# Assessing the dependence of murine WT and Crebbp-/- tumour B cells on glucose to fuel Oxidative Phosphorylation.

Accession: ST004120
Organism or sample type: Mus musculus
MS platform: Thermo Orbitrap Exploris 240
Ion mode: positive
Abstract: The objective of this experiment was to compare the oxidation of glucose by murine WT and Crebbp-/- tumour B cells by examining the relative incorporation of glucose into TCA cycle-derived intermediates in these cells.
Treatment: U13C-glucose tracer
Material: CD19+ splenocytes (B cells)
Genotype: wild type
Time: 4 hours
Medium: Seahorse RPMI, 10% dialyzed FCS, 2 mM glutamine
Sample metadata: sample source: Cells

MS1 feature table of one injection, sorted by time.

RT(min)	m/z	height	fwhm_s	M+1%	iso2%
9.14	457.927	9.4e4	6	-	-
9.14	473.904	8.1e4	6	-	-
9.14	571.881	6.6e4	5	-	-
9.14	262.144	4.9e4	159	-	-
9.14	479.921	4.6e4	4	-	-
9.16	379.936	2.9e5	6	-	-
9.16	502.945	1.5e5	4	-	-
9.16	519.869	4.8e4	8	-	-
9.17	459.903	6.2e5	9	6	-
9.17	481.885	2.2e5	11	-	-
9.17	100.076	1.0e5	6	-	-
9.17	557.880	7.7e4	6	-	-
9.17	655.857	5.3e4	6	-	-
9.17	240.003	4.5e4	8	-	-
9.19	599.836	8.2e4	11	-	-
9.19	443.943	4.4e4	8	-	-
9.20	98.071	2.7e5	4	-	-
9.20	103.087	1.9e5	5	-	-
9.20	85.076	1.2e5	4	-	-
9.20	392.915	9.2e4	10	-	-
9.20	658.742	8.8e4	14	-	-
9.20	605.895	5.6e4	11	-	-
9.20	727.819	5.0e4	15	-	-
9.20	182.085	4.7e4	46	-	-
9.22	196.961	1.7e5	9	-	-
9.22	116.011	1.0e5	11	-	-
9.22	409.941	8.2e4	8	-	-
9.22	653.787	7.4e4	10	-	-
9.22	588.869	5.8e4	8	-	-
9.23	433.887	7.2e5	15	6	-
9.23	400.901	1.5e5	12	-	-
9.23	573.820	1.3e5	20	-	-
9.23	629.841	1.1e5	18	-	-
9.23	98.984	1.0e5	7	-	-
9.23	507.918	8.0e4	10	-	-
9.23	294.938	6.7e4	8	-	-
9.23	311.965	6.2e4	10	-	-
9.25	514.838	2.4e5	18	-	-
9.25	531.864	1.9e5	16	-	-
9.25	490.892	7.6e4	7	-	-
9.25	454.817	6.2e4	22	-	-
9.26	438.843	8.8e5	21	5	3
9.26	203.081	2.6e5	269	-	-
9.26	654.771	2.5e5	20	15	-
9.26	528.839	2.0e5	28	-	-
9.26	556.794	1.2e5	19	-	-
9.26	540.834	9.3e4	25	-	-
9.26	476.827	8.8e4	23	-	-
9.26	612.814	7.7e4	14	-	-
9.26	650.761	5.4e4	15	-	-
9.26	415.885	4.8e4	32	-	-
9.28	336.894	6.6e5	25	6	-
9.28	353.921	2.0e5	25	-	-
9.28	414.897	1.1e5	19	-	-
9.28	626.816	9.3e4	20	-	-
9.28	218.943	9.2e4	19	-	-
9.28	710.791	4.7e4	13	-	-
9.31	460.825	1.5e5	26	-	-
9.31	578.776	1.3e5	26	-	-
9.31	671.797	4.5e4	23	-	-
9.33	430.862	3.6e5	39	-	-
9.34	414.884	3.4e5	35	-	-
9.34	536.819	9.4e4	24	-	-
9.36	493.854	4.9e4	21	-	-
9.36	732.774	4.9e4	20	-	-
9.36	416.882	4.7e4	34	-	-
9.36	558.801	4.4e4	32	-	-
9.37	112.087	1.1e6	5	-	-
9.37	627.949	1.5e5	25	-	-
9.37	324.059	6.7e4	10	-	-
9.39	194.085	5.7e5	8	-	-
9.39	447.068	2.1e5	7	-	-
9.39	634.797	6.6e4	24	-	-
9.39	648.798	6.6e4	33	-	-
9.39	641.950	4.4e4	46	-	-
9.40	358.876	3.1e5	34	-	-
9.40	649.930	1.1e5	22	-	-
9.40	498.809	7.1e4	37	-	-
9.40	631.150	4.5e4	7	-	-
9.42	212.052	4.9e4	22	-	-
9.43	436.879	6.9e4	24	-	-
9.45	74.096	2.4e5	27	-	-
9.45	256.928	5.1e4	33	-	-
9.47	676.753	1.3e5	20	-	-
9.47	554.818	6.0e4	19	-	-
9.47	460.868	4.9e4	32	-	-
9.48	570.795	8.7e4	33	-	-
9.50	170.129	9.2e4	15	-	-
9.50	396.861	6.9e4	38	-	-
9.51	234.077	8.2e5	15	-	-
9.51	332.885	1.1e5	54	-	-
9.53	338.902	7.9e4	34	-	-
9.56	436.866	1.2e5	43	-	-
9.56	416.873	6.1e4	44	-	-
9.57	590.109	1.8e5	9	-	-
9.59	194.085	6.4e5	18	-	-
9.59	595.126	8.2e4	9	-	-
9.59	456.841	5.2e4	40	-	-
9.59	410.026	4.6e4	5	-	-
9.60	405.010	1.1e5	12	-	-
9.60	595.065	7.2e4	7	-	-
9.60	569.964	6.0e4	33	-	-
9.60	279.159	5.6e4	148	-	-
9.62	95.061	9.7e5	12	-	-
9.62	240.925	1.5e5	48	-	-
9.62	357.934	1.2e5	47	-	-
9.62	550.821	8.9e4	29	-	-
9.64	373.912	1.1e5	52	-	-
9.65	543.973	5.4e4	52	-	-
9.65	739.927	5.0e4	14	-	-
9.67	478.835	1.4e5	38	-	-
9.67	418.843	5.6e4	37	-	-
9.68	118.086	6.3e5	11	-	-
9.68	527.996	6.6e4	48	-	-
9.68	212.139	4.3e4	7	-	-
9.70	472.818	5.5e4	32	-	-
9.71	452.844	1.2e5	42	-	-
9.71	591.946	6.1e4	44	-	-
9.71	360.884	4.9e4	44	-	-
9.73	212.090	2.8e5	8	-	-
9.73	380.858	2.0e5	46	-	-
9.73	364.065	8.5e4	11	-	-
9.73	458.861	6.0e4	22	-	-
9.73	206.138	4.5e4	32	-	-
9.73	202.107	4.3e4	259	-	-
9.74	95.061	9.4e5	7	-	-
9.74	212.052	6.4e4	16	-	-
9.74	240.123	4.3e4	78	-	-
9.76	422.036	9.2e4	18	-	-
9.76	354.867	9.0e4	51	-	-
9.76	212.080	6.0e4	35	-	-
9.78	427.053	5.4e4	15	-	-
9.78	316.961	5.1e4	35	-	-
9.79	332.054	1.5e5	105	-	-
9.79	500.817	5.4e4	38	-	-
9.81	242.642	3.2e5	10	29	-
9.85	194.085	7.1e5	10	-	-
9.85	215.094	1.6e5	10	14	-
9.85	100.075	1.2e5	6	-	-
9.88	513.020	1.7e5	26	-	-
9.88	489.998	7.6e4	33	-	-
9.88	258.153	5.1e4	191	-	-
9.88	549.990	5.0e4	55	-	-
9.90	212.089	3.3e5	22	-	-
9.90	618.074	1.3e5	22	-	-
9.90	706.083	1.2e5	13	-	-
9.90	259.957	5.9e4	74	-	-
9.90	379.916	5.5e4	44	-	-
9.91	508.003	5.9e5	32	13	-
9.91	262.907	1.5e5	139	-	-
9.91	529.985	1.3e5	38	-	-
9.91	452.013	1.1e5	55	-	-
9.95	705.940	1.1e5	8	-	-
9.96	95.061	1.0e6	11	-	-
9.96	118.086	6.9e5	18	-	-
9.96	136.062	1.7e5	77	-	-
9.96	275.935	1.7e5	70	-	-
9.96	152.047	1.0e5	349	-	-
9.96	706.226	9.3e4	25	-	-
9.96	458.848	5.0e4	13	-	-
9.98	529.973	6.9e4	29	-	-
9.98	300.984	5.7e4	94	-	-
9.98	510.009	4.7e4	29	-	-
9.99	618.199	9.2e4	17	-	-
9.99	706.513	6.8e4	13	-	-
9.99	290.072	4.6e4	63	-	-
10.02	199.128	7.9e4	50	33	-
10.02	198.112	4.3e4	164	-	-
10.06	194.085	7.5e5	13	-	-
10.07	291.082	1.5e5	7	-	-
10.07	706.369	9.8e4	12	-	-
10.07	543.142	5.7e4	107	-	-
10.09	617.823	1.3e5	22	50	-
10.09	314.179	4.5e4	204	-	-
10.09	328.202	4.4e4	228	-	-
10.10	265.112	9.5e4	19	-	-
10.10	313.064	7.9e4	7	-	-
10.12	198.120	2.9e5	65	-	-
10.13	404.026	4.6e4	18	-	-
10.15	212.088	3.1e5	32	-	-
10.15	215.094	1.3e5	6	-	-
10.15	238.038	7.3e4	7	-	-
10.15	206.138	4.4e4	19	-	-
10.20	617.949	1.3e5	36	-	-
10.20	823.763	4.3e4	7	-	-
10.21	613.160	2.3e5	9	25	-
10.21	206.152	4.6e4	10	-	-
10.23	95.061	1.0e6	20	-	-
10.23	118.086	6.8e5	18	-	-
10.23	617.698	4.8e4	37	-	-
10.26	300.892	9.9e4	126	-	-
10.26	206.117	9.8e4	49	-	-
10.28	175.133	4.8e4	138	-	-
10.29	215.094	1.4e5	7	-	-
10.34	212.110	4.7e4	10	-	-
10.35	278.910	5.5e4	68	-	-
10.37	142.939	1.1e5	12	-	-
10.37	354.027	8.1e4	9	-	-
10.37	452.003	6.5e4	14	-	-
10.37	262.898	6.3e4	19	-	-
